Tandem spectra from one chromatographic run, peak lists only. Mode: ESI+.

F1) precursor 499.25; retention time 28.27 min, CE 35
strong (>30%): 385.20 411.18
medium (5-30%): 291.16 297.06 481.26
weak (<5%): 209.12 482.34

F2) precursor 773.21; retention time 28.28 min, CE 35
strong (>30%): 303.07 611.09 612.18
medium (5-30%): 304.14 465.07 466.12

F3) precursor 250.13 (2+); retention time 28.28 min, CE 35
strong (>30%): 241.70
medium (5-30%): 114.92 385.15 386.14
weak (<5%): 97.86 209.15 242.62 291.10 411.24

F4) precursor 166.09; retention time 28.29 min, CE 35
strong (>30%): 119.91
weak (<5%): 149.00

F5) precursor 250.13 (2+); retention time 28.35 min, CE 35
strong (>30%): 241.58 385.12
medium (5-30%): 97.97 114.89 209.07 242.20 291.10
weak (<5%): 386.05 411.18

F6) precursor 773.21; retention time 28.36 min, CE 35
strong (>30%): 303.05 465.07 611.08 612.11
medium (5-30%): 304.16 466.09

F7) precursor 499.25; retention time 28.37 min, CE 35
strong (>30%): 385.22 411.26
medium (5-30%): 291.17 297.11 481.27
weak (<5%): 482.27

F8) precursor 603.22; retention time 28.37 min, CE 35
strong (>30%): 411.19 412.20 413.28 587.18
medium (5-30%): 248.91 268.04 297.09 394.17 395.20 396.21 425.17 442.35 443.20 471.29 559.17 588.34
weak (<5%): 176.05 250.17 267.08 293.30 295.19 296.06 302.11 313.13 337.20 389.05 407.26 424.06 431.15 432.36 470.42 551.04 555.43 569.24 570.19 595.87

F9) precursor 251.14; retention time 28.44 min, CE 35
strong (>30%): 234.06
medium (5-30%): 71.88 88.89 113.92 163.03 192.13 242.03
weak (<5%): 114.91

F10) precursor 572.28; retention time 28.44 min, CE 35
strong (>30%): 251.17
medium (5-30%): 234.14 467.44 526.48 553.20 554.11 555.34 563.02
weak (<5%): 166.07 229.12 252.14 253.23 296.20 305.21 310.18 339.20 455.88 463.59 464.72 499.41 507.65 527.20 533.54 536.24 542.13 557.10 559.95 560.67

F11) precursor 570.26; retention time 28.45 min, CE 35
strong (>30%): 251.13
medium (5-30%): 234.01 456.31
weak (<5%): 343.62 464.52 471.20 480.74 510.56 541.74 547.77 552.09 560.96

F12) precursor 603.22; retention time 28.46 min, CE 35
strong (>30%): 411.26 412.20 413.22 587.22
medium (5-30%): 267.10 295.03 296.16 394.21 395.14 396.23 443.27 471.34 559.29 586.47 588.17
weak (<5%): 267.89 297.19 313.16 407.23 424.20 425.29 470.26

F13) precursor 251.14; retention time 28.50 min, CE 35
strong (>30%): 234.04
medium (5-30%): 88.86 113.89 162.99 192.05
weak (<5%): 71.87 114.91 137.95 242.08

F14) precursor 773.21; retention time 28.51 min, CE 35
strong (>30%): 303.03 611.09
medium (5-30%): 464.98

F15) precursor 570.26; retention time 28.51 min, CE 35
strong (>30%): 251.09
medium (5-30%): 234.18 552.22
weak (<5%): 515.38 531.96 546.85

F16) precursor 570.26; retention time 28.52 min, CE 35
strong (>30%): 251.03
medium (5-30%): 165.96 233.99 252.18 253.11 554.37
weak (<5%): 226.43 368.48 381.17 398.15 462.48 491.77 507.25 513.55 528.65 555.59 559.60 563.50

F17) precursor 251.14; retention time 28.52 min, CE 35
strong (>30%): 235.02
medium (5-30%): 88.89 89.90 114.92 163.99 193.04
weak (<5%): 71.81 72.91 113.90 162.87

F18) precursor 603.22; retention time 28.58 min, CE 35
strong (>30%): 411.14
medium (5-30%): 295.09 394.15 585.21 586.16
weak (<5%): 557.35

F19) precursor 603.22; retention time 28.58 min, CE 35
strong (>30%): 411.14 412.27
medium (5-30%): 295.10 296.03 394.13 395.14 586.15 587.27
weak (<5%): 470.25 558.25 585.20

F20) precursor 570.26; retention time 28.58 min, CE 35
strong (>30%): 251.15
medium (5-30%): 234.14
weak (<5%): 456.08 551.31 552.15

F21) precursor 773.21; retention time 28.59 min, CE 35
strong (>30%): 303.06 611.11
medium (5-30%): 465.05

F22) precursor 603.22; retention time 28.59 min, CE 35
strong (>30%): 411.18 412.18 413.26 587.19
medium (5-30%): 295.08 296.05 297.16 394.12 395.19 396.20 586.16 588.28
weak (<5%): 471.19 559.30 569.27

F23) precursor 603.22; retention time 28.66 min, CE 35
strong (>30%): 411.18
medium (5-30%): 295.12 394.15 585.20 586.18
weak (<5%): 313.03 557.24

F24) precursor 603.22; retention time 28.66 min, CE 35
strong (>30%): 411.19 412.16
medium (5-30%): 295.08 296.07 394.13 395.14 585.28 586.21 587.27
weak (<5%): 313.06 557.29 558.21

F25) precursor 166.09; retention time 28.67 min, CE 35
strong (>30%): 119.90
weak (<5%): 148.93

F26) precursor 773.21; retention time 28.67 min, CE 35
strong (>30%): 303.01 611.05
medium (5-30%): 465.05

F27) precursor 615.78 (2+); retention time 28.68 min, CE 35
strong (>30%): 492.95 607.08 1028.43 1029.41
medium (5-30%): 203.12 244.12 320.01 331.16 337.15 338.07 356.91 432.31 445.30 449.96 453.23 493.79 501.80 502.45 520.18 559.24 563.31 563.92 571.15 572.35 582.18 583.25 597.21 598.20 599.06 607.81 711.21 786.31 787.20 874.49 900.32 1011.65

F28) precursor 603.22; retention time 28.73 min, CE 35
strong (>30%): 411.13
medium (5-30%): 295.15 394.15 585.21 586.22
weak (<5%): 313.04 557.24

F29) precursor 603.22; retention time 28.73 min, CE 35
strong (>30%): 411.17 412.15
medium (5-30%): 295.07 296.07 394.15 395.16 585.19 586.17 587.32
weak (<5%): 313.03 314.13 558.29

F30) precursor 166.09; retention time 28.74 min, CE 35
strong (>30%): 119.94
weak (<5%): 148.88

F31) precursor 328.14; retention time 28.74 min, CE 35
strong (>30%): 310.09

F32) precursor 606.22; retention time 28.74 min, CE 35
strong (>30%): 412.19 413.21 414.18 588.19
medium (5-30%): 295.27 296.09 297.18 298.10 394.19 395.18 396.17 397.23 411.23 560.20 589.29
weak (<5%): 312.99 314.19 430.06 444.31 586.08 587.24

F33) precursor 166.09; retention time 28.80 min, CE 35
strong (>30%): 119.90
weak (<5%): 148.94

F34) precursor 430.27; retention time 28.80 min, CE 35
strong (>30%): 341.09
medium (5-30%): 199.03 232.09 270.15 313.21 412.20
weak (<5%): 142.96 242.03 384.21

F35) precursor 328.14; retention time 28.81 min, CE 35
strong (>30%): 310.11

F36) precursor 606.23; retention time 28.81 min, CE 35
strong (>30%): 412.20 413.19 414.18 588.15
medium (5-30%): 295.17 296.13 297.10 394.30 395.23 396.23 397.20 411.15 560.15 589.24
weak (<5%): 298.11 313.10 314.17 315.17 444.24

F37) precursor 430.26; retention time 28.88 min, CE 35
strong (>30%): 341.03
medium (5-30%): 142.89 199.08 232.08 270.14 313.11 412.16
weak (<5%): 241.99 384.20

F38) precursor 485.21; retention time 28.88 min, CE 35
strong (>30%): 158.01
medium (5-30%): 165.83 302.02 319.94 461.21 467.28 468.07
weak (<5%): 184.19 265.90 283.07 283.81 286.68 366.25 385.19 387.01 389.01 404.21 449.22 455.75 462.29 472.99 477.34

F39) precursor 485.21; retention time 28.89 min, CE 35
strong (>30%): 157.88 159.04 413.86 437.37 439.38 452.46 459.46 469.34 470.37 478.51
medium (5-30%): 215.04 235.96 240.51 242.10 304.19 306.09 310.27 321.04 321.79 324.26 328.56 345.15 355.40 370.31 372.21 374.09 390.73 391.37 396.26 399.07 416.95 429.30 454.13 471.06 472.23 480.57

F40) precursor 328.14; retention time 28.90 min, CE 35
strong (>30%): 310.09

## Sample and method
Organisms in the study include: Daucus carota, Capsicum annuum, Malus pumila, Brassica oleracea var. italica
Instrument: LTQ-FT (Thermo Fisher Scientific)
Sample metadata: isolate: KDRI2022_SE62_KP006; tissue: fruit; organism: Solanum melongena
Study: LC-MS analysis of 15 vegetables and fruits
